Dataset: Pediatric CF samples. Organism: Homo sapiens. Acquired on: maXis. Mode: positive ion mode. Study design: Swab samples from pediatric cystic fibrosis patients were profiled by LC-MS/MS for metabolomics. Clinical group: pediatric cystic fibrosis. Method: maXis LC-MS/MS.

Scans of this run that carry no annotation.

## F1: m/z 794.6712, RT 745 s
121.060 <7>
158.960 <18>
163.115 <8>
185.042 <8>
189.123 <7>
219.129 <7>
225.218 <9>
226.948 <16>
233.040 <7>
238.972 <8>
269.246 <30>
283.263 <100>
303.193 <7>
311.282 <10>
317.280 <8>
337.105 <8>
353.243 <12>
391.258 <7>
397.384 <9>
427.295 <10>
453.289 <10>
455.264 <8>
485.289 <8>
489.933 <7>
561.516 <8>
590.421 <7>
625.488 <7>
639.496 <10>
690.616 <8>
694.444 <9>
788.427 <10>
791.584 <11>
791.644 <11>
792.603 <34>
792.984 <9>
794.677 <29>

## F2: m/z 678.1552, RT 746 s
117.087 <4>
157.118 <5>
173.116 <2>
175.131 <9>
233.172 <8>
291.218 <3>
331.214 <2>
337.103 <49>
338.105 <9>
365.135 <100>
366.140 <21>
367.139 <4>
367.268 <2>
389.251 <3>
447.296 <2>
609.485 <4>
621.414 <2>

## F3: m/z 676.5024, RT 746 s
115.072 <2>
117.088 <5>
137.103 <2>
175.129 <6>
226.948 <2>
233.172 <6>
337.103 <43>
338.103 <6>
365.135 <100>
366.138 <12>
389.250 <2>
425.318 <3>
447.292 <4>
563.369 <3>
621.427 <2>
676.503 <2>

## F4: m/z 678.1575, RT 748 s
115.072 <3>
117.085 <4>
137.103 <2>
157.118 <3>
166.126 <2>
175.130 <8>
233.172 <11>
291.216 <4>
337.104 <47>
338.109 <7>
365.135 <100>
366.137 <22>
367.139 <4>
389.252 <3>
407.301 <2>
425.309 <2>
465.340 <2>
505.336 <4>
563.374 <2>
613.517 <3>
621.421 <3>
663.456 <2>
675.506 <4>

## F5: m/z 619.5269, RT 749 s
95.084 <4>
99.074 <5>
121.095 <5>
137.123 <4>
149.129 <6>
157.114 <8>
158.122 <6>
163.140 <4>
179.174 <4>
193.162 <5>
199.146 <4>
209.067 <3>
211.092 <3>
223.120 <5>
265.248 <3>
269.179 <4>
275.160 <4>
278.100 <3>
295.199 <4>
304.234 <4>
306.177 <4>
309.294 <4>
310.282 <5>
311.296 <14>
333.269 <3>
389.244 <4>
396.363 <6>
482.257 <4>
518.344 <4>
534.575 <4>
560.515 <4>
599.458 <4>
616.561 <4>
617.465 <5>
617.535 <6>
619.523 <100>

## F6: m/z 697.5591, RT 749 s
99.038 <4>
131.106 <4>
161.121 <6>
163.108 <6>
226.165 <4>
247.165 <5>
256.229 <4>
258.007 <5>
271.207 <4>
281.239 <4>
283.253 <8>
283.280 <5>
284.274 <5>
315.177 <4>
335.216 <5>
337.103 <5>
343.227 <6>
354.348 <6>
385.224 <4>
393.303 <4>
405.363 <5>
413.240 <4>
560.497 <8>
612.908 <4>
627.512 <4>
627.577 <4>
629.443 <4>
629.487 <5>
662.642 <4>
680.485 <6>
694.594 <5>
695.280 <4>
695.478 <10>
695.571 <27>
695.645 <5>
697.559 <100>

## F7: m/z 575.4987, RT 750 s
133.079 <10>
163.151 <5>
174.938 <8>
191.103 <6>
222.144 <9>
230.193 <6>
232.211 <8>
235.132 <5>
261.102 <24>
261.157 <12>
263.124 <6>
266.230 <6>
287.041 <9>
289.170 <10>
333.267 <34>
337.071 <11>
337.103 <85>
338.114 <10>
353.259 <6>
363.197 <6>
365.131 <66>
366.155 <5>
413.373 <6>
449.236 <8>
462.901 <5>
522.463 <5>
573.377 <8>
573.461 <12>
575.500 <100>

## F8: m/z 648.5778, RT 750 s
255.229 <35>
256.232 <3>
337.054 <3>
337.103 <100>
338.106 <13>

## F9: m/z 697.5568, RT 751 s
105.032 <7>
117.088 <6>
123.120 <7>
133.079 <5>
150.067 <7>
174.141 <6>
204.184 <6>
209.071 <6>
233.151 <6>
233.174 <5>
238.236 <6>
239.235 <7>
283.260 <22>
286.264 <6>
291.212 <8>
301.223 <5>
343.307 <6>
363.245 <6>
366.149 <6>
369.343 <6>
424.366 <6>
437.338 <5>
447.281 <7>
505.333 <7>
506.395 <6>
554.377 <10>
560.496 <9>
613.512 <9>
627.487 <14>
628.431 <6>
629.498 <6>
631.500 <6>
694.597 <10>
695.473 <6>
695.570 <35>
697.560 <100>

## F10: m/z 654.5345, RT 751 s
153.087 <2>
195.106 <3>
247.235 <2>
256.230 <3>
260.098 <2>
309.269 <2>
317.167 <12>
337.103 <100>
338.106 <49>
339.110 <6>
343.222 <4>
586.506 <3>
587.502 <3>
651.529 <5>
652.558 <3>
654.535 <29>

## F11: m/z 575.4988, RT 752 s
163.147 <3>
233.075 <8>
234.014 <4>
236.134 <3>
247.129 <3>
261.107 <21>
263.126 <3>
296.255 <3>
310.321 <3>
312.160 <3>
333.273 <15>
334.281 <4>
337.105 <29>
337.229 <3>
338.123 <3>
365.133 <25>
366.272 <3>
409.187 <3>
413.392 <2>
573.480 <7>
575.498 <100>

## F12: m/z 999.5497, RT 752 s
309.272 <6>
337.103 <100>
338.105 <24>
339.107 <3>
685.437 <12>
686.424 <3>

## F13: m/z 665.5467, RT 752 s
99.078 <7>
124.086 <8>
151.111 <7>
176.096 <10>
199.201 <8>
217.164 <7>
220.941 <7>
226.945 <12>
244.158 <7>
281.241 <7>
309.275 <17>
311.289 <10>
321.163 <7>
325.192 <25>
349.123 <7>
351.232 <8>
365.134 <32>
368.216 <8>
439.341 <7>
447.298 <7>
495.262 <16>
496.268 <7>
540.400 <9>
551.325 <55>
552.330 <20>
597.503 <13>
607.388 <100>
608.397 <41>
609.395 <11>
631.577 <7>
650.586 <8>
650.664 <7>
651.566 <8>
663.451 <66>
663.540 <68>
665.549 <63>

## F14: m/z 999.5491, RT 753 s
337.102 <100>
338.106 <20>
339.110 <3>
685.433 <10>
686.433 <5>

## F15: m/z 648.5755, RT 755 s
255.230 <31>
256.234 <4>
307.188 <2>
337.102 <100>
337.174 <2>
338.105 <13>

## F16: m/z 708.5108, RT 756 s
115.067 <3>
175.129 <3>
234.170 <2>
269.247 <5>
342.231 <2>
365.133 <100>
366.135 <25>
367.139 <5>
410.356 <3>
439.190 <3>
447.296 <2>
467.303 <4>
495.267 <22>
496.268 <7>
551.324 <33>
552.326 <10>
553.335 <3>
575.499 <4>
607.390 <32>
608.393 <15>
609.400 <4>
637.513 <3>
639.511 <3>
663.449 <22>
664.456 <13>
665.457 <3>
686.800 <9>
687.138 <14>
687.467 <16>
705.478 <3>
705.572 <3>
705.825 <4>
706.145 <10>
706.486 <3>
706.581 <3>
708.510 <3>

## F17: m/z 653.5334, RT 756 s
256.231 <2>
337.102 <100>
338.105 <19>
339.106 <4>
651.552 <3>
653.535 <23>

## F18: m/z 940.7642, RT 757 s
115.071 <8>
115.108 <10>
163.144 <10>
233.022 <6>
239.171 <6>
264.241 <8>
265.157 <9>
271.267 <7>
277.093 <10>
280.112 <7>
282.134 <7>
283.260 <100>
284.265 <11>
291.224 <6>
294.209 <7>
308.264 <7>
309.273 <10>
318.311 <7>
344.191 <8>
401.322 <7>
415.344 <8>
424.326 <7>
525.345 <8>
532.511 <7>
612.516 <9>
822.240 <7>
835.515 <8>
871.601 <9>
884.632 <6>
936.135 <9>
936.578 <7>
936.632 <10>
937.719 <14>
938.322 <12>
939.263 <9>
940.766 <70>

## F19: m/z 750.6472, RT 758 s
99.041 <8>
109.060 <12>
111.113 <14>
117.088 <12>
121.101 <8>
123.074 <19>
133.088 <11>
165.089 <9>
175.151 <10>
176.149 <12>
207.122 <9>
209.119 <11>
233.170 <19>
255.233 <17>
262.256 <11>
264.194 <11>
269.240 <34>
270.244 <24>
283.262 <100>
284.263 <51>
311.293 <16>
314.238 <9>
351.218 <10>
371.227 <8>
415.330 <12>
422.323 <9>
510.797 <10>
611.501 <10>
613.512 <29>
614.511 <8>
679.461 <21>
679.553 <12>
683.483 <9>
747.606 <12>
748.614 <24>
750.638 <25>

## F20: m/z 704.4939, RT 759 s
115.072 <8>
116.075 <4>
163.070 <7>
169.112 <5>
175.132 <15>
204.152 <3>
226.950 <8>
233.171 <6>
283.257 <6>
291.214 <6>
360.250 <4>
365.133 <100>
366.137 <13>
367.267 <4>
389.249 <15>
411.357 <3>
437.275 <4>
458.303 <3>
465.348 <3>
505.333 <5>
553.168 <3>
553.344 <3>
554.864 <3>
561.364 <3>
562.364 <4>
563.370 <4>
575.479 <3>
607.387 <4>
612.927 <5>
621.418 <7>
663.454 <9>
679.456 <7>
701.473 <3>
701.523 <5>
701.548 <6>
702.540 <7>

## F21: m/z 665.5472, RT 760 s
159.114 <4>
165.086 <4>
173.077 <4>
174.132 <4>
179.105 <4>
195.037 <4>
233.152 <5>
251.179 <4>
255.228 <6>
259.164 <4>
264.272 <4>
266.258 <4>
283.260 <7>
303.345 <4>
312.297 <4>
325.196 <7>
333.274 <10>
341.243 <4>
353.244 <13>
354.245 <5>
355.260 <16>
357.259 <4>
365.133 <13>
439.205 <11>
440.206 <7>
495.266 <63>
496.273 <16>
551.325 <30>
552.332 <19>
607.383 <25>
608.393 <8>
650.586 <9>
662.586 <5>
663.432 <8>
663.539 <66>
665.548 <100>

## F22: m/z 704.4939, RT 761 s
115.073 <8>
117.086 <13>
159.135 <3>
175.129 <13>
215.143 <3>
233.171 <7>
280.193 <4>
283.255 <7>
291.205 <4>
295.223 <3>
337.103 <3>
365.135 <100>
366.139 <11>
380.261 <3>
380.750 <3>
389.254 <8>
409.266 <6>
421.955 <3>
437.272 <3>
447.288 <11>
448.297 <4>
503.310 <6>
505.332 <6>
506.342 <3>
563.379 <7>
607.394 <7>
621.421 <5>
622.406 <4>
635.483 <3>
637.513 <6>
663.461 <7>
685.451 <3>
686.799 <3>
701.533 <5>
702.526 <4>

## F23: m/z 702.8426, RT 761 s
101.091 <10>
115.071 <12>
117.087 <60>
157.116 <14>
175.130 <31>
226.948 <21>
233.173 <76>
251.184 <11>
255.231 <9>
283.270 <18>
313.199 <10>
365.138 <100>
409.763 <10>
443.250 <15>
445.283 <17>
447.297 <10>
448.294 <14>
449.298 <9>
458.328 <12>
467.323 <15>
503.315 <17>
505.335 <25>
516.327 <10>
524.839 <9>
561.363 <15>
619.399 <26>
621.415 <18>
677.467 <15>
679.459 <17>
683.621 <9>
699.511 <12>
699.558 <14>

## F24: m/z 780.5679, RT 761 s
99.087 <22>
109.101 <22>
157.118 <19>
158.964 <30>
175.130 <100>
195.146 <20>
226.946 <54>
233.169 <32>
235.166 <27>
280.271 <20>
283.264 <40>
302.207 <39>
330.216 <20>
337.907 <22>
340.726 <20>
357.772 <20>
365.149 <21>
387.301 <28>
399.253 <22>
408.262 <29>
409.764 <28>
436.317 <21>
438.288 <26>
443.320 <21>
525.367 <26>
545.372 <23>
554.364 <25>
637.960 <34>
679.469 <30>
680.474 <40>
737.512 <26>
776.709 <24>
777.536 <20>
777.606 <53>
778.584 <52>
778.682 <23>

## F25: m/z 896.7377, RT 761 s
99.077 <6>
157.115 <5>
181.178 <5>
185.113 <5>
191.105 <6>
209.147 <7>
217.179 <5>
226.949 <9>
227.228 <5>
233.074 <9>
233.175 <18>
261.162 <6>
275.158 <5>
283.262 <28>
284.264 <6>
291.211 <7>
339.117 <7>
345.245 <5>
389.784 <9>
401.292 <5>
451.308 <6>
508.334 <5>
511.346 <5>
513.398 <5>
540.412 <6>
585.469 <6>
597.504 <6>
655.621 <5>
657.772 <6>
761.571 <5>
839.649 <6>
892.658 <10>
893.641 <7>
894.578 <7>
894.742 <15>
896.739 <100>

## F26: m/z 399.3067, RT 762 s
109.097 <10>
110.053 <5>
123.113 <10>
160.047 <8>
175.106 <6>
175.144 <9>
219.203 <5>
232.191 <6>
235.078 <6>
397.289 <11>
399.306 <100>

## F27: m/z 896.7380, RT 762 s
115.060 <5>
117.084 <10>
118.098 <8>
121.095 <7>
157.121 <16>
166.124 <7>
175.129 <13>
177.154 <8>
203.180 <5>
225.083 <6>
247.825 <5>
251.196 <8>
309.231 <7>
361.755 <7>
366.140 <5>
387.953 <6>
416.316 <7>
518.362 <5>
523.422 <5>
557.459 <5>
561.277 <6>
569.437 <6>
588.369 <7>
605.464 <5>
616.465 <7>
692.568 <6>
838.624 <9>
839.633 <9>
862.699 <8>
879.718 <6>
893.717 <16>
894.107 <8>
894.698 <14>
894.850 <7>
895.138 <6>
896.732 <100>

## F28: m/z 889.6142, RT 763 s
137.131 <7>
146.064 <7>
175.128 <6>
193.122 <6>
208.104 <7>
226.947 <12>
235.058 <7>
256.167 <6>
281.247 <18>
282.258 <11>
290.140 <6>
293.138 <14>
309.276 <20>
311.312 <8>
314.194 <6>
323.253 <7>
325.283 <9>
337.101 <100>
338.109 <24>
347.222 <6>
366.124 <6>
414.323 <7>
481.344 <6>
513.400 <12>
553.393 <6>
557.413 <19>
575.497 <60>
576.501 <26>
751.520 <7>
751.610 <10>
885.679 <6>
886.631 <6>
886.709 <7>
887.641 <9>
887.710 <11>
889.607 <6>

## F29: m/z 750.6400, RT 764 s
87.107 <9>
111.055 <7>
117.087 <11>
133.985 <8>
143.108 <9>
151.089 <10>
151.108 <9>
158.997 <10>
178.122 <10>
207.137 <12>
248.235 <7>
261.120 <10>
269.248 <32>
283.260 <100>
284.264 <20>
294.213 <7>
311.289 <13>
312.293 <7>
335.216 <7>
339.185 <8>
341.192 <10>
357.294 <8>
363.258 <10>
365.127 <17>
435.357 <8>
439.471 <8>
453.302 <7>
590.400 <8>
611.503 <14>
613.514 <12>
614.560 <8>
706.514 <10>
747.575 <8>
747.617 <21>
748.595 <9>
750.640 <18>

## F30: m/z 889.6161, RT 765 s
166.097 <7>
169.110 <6>
221.146 <6>
226.959 <8>
249.145 <6>
256.152 <6>
264.232 <6>
281.243 <19>
295.216 <7>
309.272 <10>
337.101 <100>
338.105 <9>
339.108 <10>
365.131 <11>
365.243 <6>
369.311 <7>
381.956 <9>
394.261 <6>
397.394 <7>
400.951 <7>
415.360 <6>
456.331 <7>
513.381 <10>
557.411 <7>
558.416 <8>
575.498 <26>
576.492 <13>
885.693 <10>
886.134 <6>
886.638 <15>
887.176 <9>
887.660 <14>
887.686 <15>
887.786 <7>
888.098 <6>
889.617 <13>

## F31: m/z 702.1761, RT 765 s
99.074 <20>
115.070 <44>
117.088 <64>
157.120 <25>
175.131 <63>
186.121 <18>
197.116 <19>
226.951 <14>
233.174 <100>
244.165 <21>
255.159 <25>
273.180 <23>
291.209 <20>
313.202 <22>
331.217 <22>
337.093 <15>
387.233 <14>
389.257 <16>
409.261 <16>
447.284 <27>
496.323 <29>
504.326 <14>
505.333 <43>
524.350 <15>
525.354 <14>
554.367 <15>
563.376 <25>
564.383 <18>
583.385 <14>
619.403 <25>
621.415 <28>
622.404 <16>
677.434 <15>
679.464 <49>
699.559 <17>
700.507 <14>

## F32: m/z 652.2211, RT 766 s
183.097 <2>
255.228 <6>
256.230 <2>
277.177 <4>
295.190 <3>
337.102 <100>
338.105 <25>
339.108 <3>

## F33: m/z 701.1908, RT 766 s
99.074 <15>
105.069 <12>
115.074 <19>
117.087 <31>
157.121 <28>
175.128 <100>
215.145 <15>
233.172 <51>
291.211 <17>
313.195 <50>
331.207 <20>
351.221 <16>
371.243 <12>
387.230 <12>
389.244 <46>
409.260 <25>
438.283 <14>
445.278 <24>
447.285 <78>
448.307 <17>
466.299 <14>
467.804 <15>
495.818 <12>
496.322 <17>
505.340 <22>
525.338 <15>
563.385 <29>
564.375 <17>
603.402 <12>
619.390 <19>
621.417 <41>
622.412 <16>
679.452 <56>
680.460 <19>
698.555 <15>
699.546 <30>

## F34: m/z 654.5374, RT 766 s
95.080 <2>
100.110 <2>
123.109 <2>
183.099 <6>
195.095 <2>
247.237 <6>
265.250 <6>
277.171 <3>
311.289 <2>
317.171 <12>
337.102 <100>
338.104 <40>
339.108 <7>
425.394 <2>
651.542 <7>
652.525 <3>
654.536 <19>

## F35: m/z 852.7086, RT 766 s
113.055 <6>
125.125 <5>
131.099 <6>
133.081 <9>
136.047 <6>
163.096 <9>
163.137 <6>
167.108 <7>
181.120 <6>
184.075 <7>
189.087 <6>
209.105 <7>
226.946 <9>
255.223 <13>
273.104 <5>
283.260 <100>
284.255 <12>
286.214 <7>
293.138 <15>
315.261 <5>
361.202 <6>
371.243 <5>
382.324 <6>
443.309 <5>
472.375 <7>
635.535 <5>
672.554 <6>
783.567 <5>
794.675 <6>
848.672 <8>
849.636 <7>
849.684 <13>
850.639 <8>
850.694 <25>
851.111 <7>
852.712 <31>

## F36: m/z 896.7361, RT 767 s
99.076 <3>
113.055 <4>
117.088 <3>
118.089 <3>
125.128 <3>
131.065 <3>
133.083 <7>
175.128 <7>
177.105 <4>
201.108 <3>
215.144 <4>
231.124 <3>
233.173 <11>
238.217 <3>
281.254 <5>
283.226 <3>
283.261 <100>
284.260 <17>
285.175 <4>
291.218 <6>
353.222 <3>
363.262 <4>
379.735 <4>
415.359 <4>
466.376 <3>
467.306 <4>
583.900 <7>
670.474 <4>
679.465 <4>
727.489 <3>
795.542 <4>
838.641 <5>
894.656 <3>
894.708 <5>
895.096 <3>
896.736 <43>

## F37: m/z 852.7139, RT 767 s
113.126 <5>
149.127 <5>
177.108 <18>
190.053 <5>
193.153 <6>
216.922 <5>
226.950 <6>
229.042 <5>
253.219 <6>
255.114 <5>
255.225 <10>
256.230 <8>
258.229 <5>
259.099 <6>
261.180 <5>
283.263 <100>
284.267 <15>
291.209 <6>
297.284 <6>
301.172 <5>
302.208 <5>
311.298 <6>
335.286 <5>
381.252 <6>
388.279 <5>
458.276 <5>
460.370 <5>
565.412 <5>
565.443 <6>
613.530 <5>
618.599 <5>
657.516 <5>
781.600 <7>
849.630 <10>
850.693 <20>
852.712 <53>

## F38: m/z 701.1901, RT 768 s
101.093 <19>
117.086 <86>
157.120 <41>
175.130 <79>
176.135 <24>
186.122 <35>
197.113 <28>
215.162 <28>
233.172 <100>
243.159 <16>
244.164 <40>
262.190 <16>
273.183 <27>
291.217 <52>
302.201 <14>
313.197 <20>
389.251 <28>
438.284 <32>
447.298 <40>
448.305 <19>
496.825 <16>
503.315 <23>
505.336 <49>
506.336 <27>
525.846 <15>
561.353 <16>
563.378 <35>
564.373 <16>
603.409 <16>
616.451 <18>
621.426 <19>
679.461 <57>
680.470 <17>
697.554 <19>
698.569 <20>
699.556 <15>

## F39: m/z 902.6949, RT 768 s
87.039 <9>
117.086 <8>
119.077 <8>
137.130 <13>
189.112 <8>
191.120 <9>
215.134 <8>
217.084 <9>
226.949 <14>
245.185 <12>
283.260 <23>
285.275 <8>
315.298 <11>
337.107 <18>
349.282 <11>
366.137 <13>
430.886 <9>
475.309 <9>
501.358 <8>
540.363 <12>
587.514 <8>
611.463 <9>
763.580 <8>
838.632 <22>
898.670 <10>
898.739 <9>
899.086 <9>
899.345 <9>
899.679 <15>
899.735 <15>
899.959 <10>
900.106 <9>
900.286 <12>
900.635 <15>
900.695 <11>
902.699 <100>

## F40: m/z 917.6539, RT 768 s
117.085 <16>
147.121 <9>
175.129 <12>
193.135 <9>
195.149 <10>
226.947 <10>
227.168 <10>
227.946 <11>
294.135 <9>
307.257 <16>
309.277 <35>
310.282 <20>
338.105 <15>
350.285 <9>
361.235 <10>
365.133 <100>
366.135 <43>
377.838 <11>
380.245 <13>
440.321 <9>
468.353 <10>
525.338 <10>
567.357 <9>
574.393 <10>
575.492 <11>
583.382 <11>
667.951 <10>
779.559 <9>
795.545 <9>
853.561 <9>
913.456 <10>
913.602 <30>
914.106 <19>
914.599 <12>
914.662 <15>
915.688 <11>
